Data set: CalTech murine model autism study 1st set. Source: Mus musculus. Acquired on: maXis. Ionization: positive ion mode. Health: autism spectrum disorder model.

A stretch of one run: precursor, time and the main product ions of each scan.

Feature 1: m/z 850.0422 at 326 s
808.0045 | 100; 850.0466 | 32; 809.0054 | 19; 638.3609 | 8; 195.0006 | 8
234.9431 | 7; 437.1545 | 7; 486.2564 | 7; 847.7524 | 7; 291.9383 | 7

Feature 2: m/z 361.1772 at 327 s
361.1796 | 100; 291.2141 | 11; 325.1283 | 10; 190.9455 | 9; 329.0734 | 8
329.6530 | 7; 240.8266 | 6; 295.1234 | 6; 312.8791 | 6; 318.9738 | 6

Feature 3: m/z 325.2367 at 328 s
325.2344 | 100; 275.1881 | 13; 80.9497 | 13; 292.1387 | 13; 215.9647 | 12
111.1170 | 11; 292.1828 | 11; 280.1147 | 11; 203.1801 | 8; 271.8969 | 8

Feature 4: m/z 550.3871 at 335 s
550.3895 | 100; 184.0722 | 92; 104.1049 | 15; 526.9853 | 10; 537.0048 | 9
133.9749 | 9; 124.9968 | 8; 185.9535 | 8; 272.0316 | 8; 547.2790 | 8

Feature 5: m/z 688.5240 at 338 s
688.5211 | 100; 89.0614 | 51; 133.0860 | 24; 423.7518 | 20; 630.8497 | 13
638.0433 | 12; 99.1136 | 11; 362.7850 | 11; 203.1820 | 11; 451.7904 | 11

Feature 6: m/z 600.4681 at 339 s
600.4720 | 100; 341.3032 | 25; 177.1180 | 20; 184.0681 | 13; 89.0615 | 12
313.3910 | 11; 356.2796 | 9; 583.4473 | 9; 309.2000 | 9; 359.2098 | 9

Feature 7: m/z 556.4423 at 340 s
556.4440 | 100; 539.4164 | 36; 133.0868 | 13; 540.4172 | 13; 99.1149 | 12
257.2428 | 9; 542.7315 | 9; 252.9136 | 8; 542.5143 | 8; 85.1076 | 8

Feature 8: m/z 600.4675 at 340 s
600.4662 | 100; 583.4423 | 33; 597.8112 | 10; 89.0603 | 10; 133.0857 | 10
598.3196 | 8; 356.3293 | 8; 417.3412 | 8; 161.1152 | 7; 341.3073 | 7

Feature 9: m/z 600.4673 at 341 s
600.4625 | 100; 89.0583 | 24; 584.3290 | 21; 341.3110 | 20; 299.1485 | 17
175.0932 | 16; 157.0820 | 16; 152.0512 | 15; 155.0088 | 14; 178.8976 | 14

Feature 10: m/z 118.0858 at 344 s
118.0862 | 100; 103.9535 | 11

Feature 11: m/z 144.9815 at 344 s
121.9651 | 100; 131.9621 | 15; 85.0258 | 14; 119.9705 | 12; 116.9709 | 11
144.9788 | 7

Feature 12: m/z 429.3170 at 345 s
429.3195 | 100; 184.9404 | 11; 408.4803 | 7; 306.1080 | 7; 309.0753 | 7
396.1625 | 7; 225.0642 | 6; 427.2048 | 6; 384.2051 | 6; 80.9451 | 6

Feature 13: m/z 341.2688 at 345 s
341.2665 | 100; 323.2774 | 43; 212.1786 | 14; 213.1636 | 14; 257.9037 | 13
154.0372 | 13; 277.1649 | 13; 119.0301 | 12; 147.1112 | 11; 175.0281 | 10

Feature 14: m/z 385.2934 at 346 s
385.2920 | 100; 270.0185 | 19; 179.0346 | 14; 190.9955 | 13; 151.1165 | 13
88.0407 | 11; 171.1136 | 11; 338.0367 | 10; 137.0206 | 10; 348.1426 | 10

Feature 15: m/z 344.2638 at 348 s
344.2636 | 100; 260.8874 | 13; 234.8985 | 13; 174.0624 | 12; 298.2580 | 11
95.0865 | 11; 219.2141 | 10; 112.1169 | 10; 214.1236 | 10; 316.8383 | 10

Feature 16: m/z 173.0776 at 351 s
173.0789 | 100; 137.9650 | 8; 153.9569 | 7; 90.9032 | 7; 116.0693 | 7
83.9296 | 7; 148.9747 | 5; 154.9679 | 5; 149.9421 | 5

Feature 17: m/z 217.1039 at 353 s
217.1044 | 100; 153.9412 | 12; 181.1145 | 6; 190.9629 | 6; 143.9763 | 5
133.9330 | 5; 174.9551 | 5; 155.9694 | 5; 195.0855 | 5; 192.9671 | 5

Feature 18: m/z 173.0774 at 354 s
173.0778 | 100; 167.9477 | 8; 147.9876 | 8; 133.9276 | 7; 131.9290 | 6
149.9411 | 5

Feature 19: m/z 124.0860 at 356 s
124.0865 | 100; 115.9639 | 19; 119.0290 | 9; 116.9694 | 8; 90.9475 | 6

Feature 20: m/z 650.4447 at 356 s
184.0735 | 100; 650.4395 | 71; 124.9989 | 5; 537.0317 | 3; 97.1017 | 3
351.2584 | 3; 461.9273 | 3; 495.2370 | 3; 125.0333 | 3; 219.0040 | 3

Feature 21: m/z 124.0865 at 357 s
124.0861 | 100; 93.0700 | 11

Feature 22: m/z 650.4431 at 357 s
184.0721 | 100; 650.4362 | 77; 251.0254 | 7; 197.1044 | 7; 185.0756 | 6
396.0826 | 6; 559.6250 | 5; 89.0608 | 5; 510.4024 | 5; 352.2260 | 5

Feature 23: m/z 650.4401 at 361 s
184.0730 | 100; 650.4417 | 51; 185.0766 | 5; 124.9985 | 4; 275.9663 | 3
121.0329 | 3; 320.9703 | 2; 418.2432 | 2; 462.6604 | 2; 575.3970 | 2

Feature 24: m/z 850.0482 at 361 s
808.0047 | 100; 850.0463 | 22; 675.9815 | 17; 807.9434 | 14; 809.0287 | 13
731.6443 | 13; 487.0752 | 11; 652.9472 | 10; 299.9251 | 10; 659.1788 | 9

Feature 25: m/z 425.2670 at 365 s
425.2665 | 100; 423.7516 | 12; 86.0933 | 11; 406.3296 | 11; 364.1749 | 11
293.7111 | 9; 277.9271 | 9; 165.0259 | 9; 85.1044 | 8; 351.8227 | 8

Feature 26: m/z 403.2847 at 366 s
403.2796 | 100; 121.1003 | 36; 311.2357 | 36; 131.0867 | 30; 227.1836 | 30
401.2675 | 23; 175.1511 | 21; 312.2451 | 19; 194.1930 | 17; 204.9164 | 17

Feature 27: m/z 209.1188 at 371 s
209.1194 | 100; 149.0107 | 8; 116.0312 | 6; 200.1047 | 6; 203.0027 | 6
149.0896 | 6; 125.9889 | 5; 107.0490 | 5; 98.9736 | 5; 186.9302 | 5

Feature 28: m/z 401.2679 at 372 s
401.2685 | 100; 399.3062 | 22; 210.1225 | 13; 120.0877 | 12; 144.0189 | 11
349.8851 | 11; 399.3714 | 11; 398.7548 | 10; 399.1244 | 10; 277.0323 | 10

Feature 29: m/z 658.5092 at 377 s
658.5023 | 100; 133.0854 | 29; 89.0592 | 24; 177.1094 | 15; 304.1843 | 10
649.4096 | 9; 110.0746 | 8; 459.2942 | 8; 280.7878 | 8; 155.0819 | 7

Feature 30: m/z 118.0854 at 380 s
118.0853 | 100; 80.9398 | 7; 94.9268 | 5; 94.9425 | 5
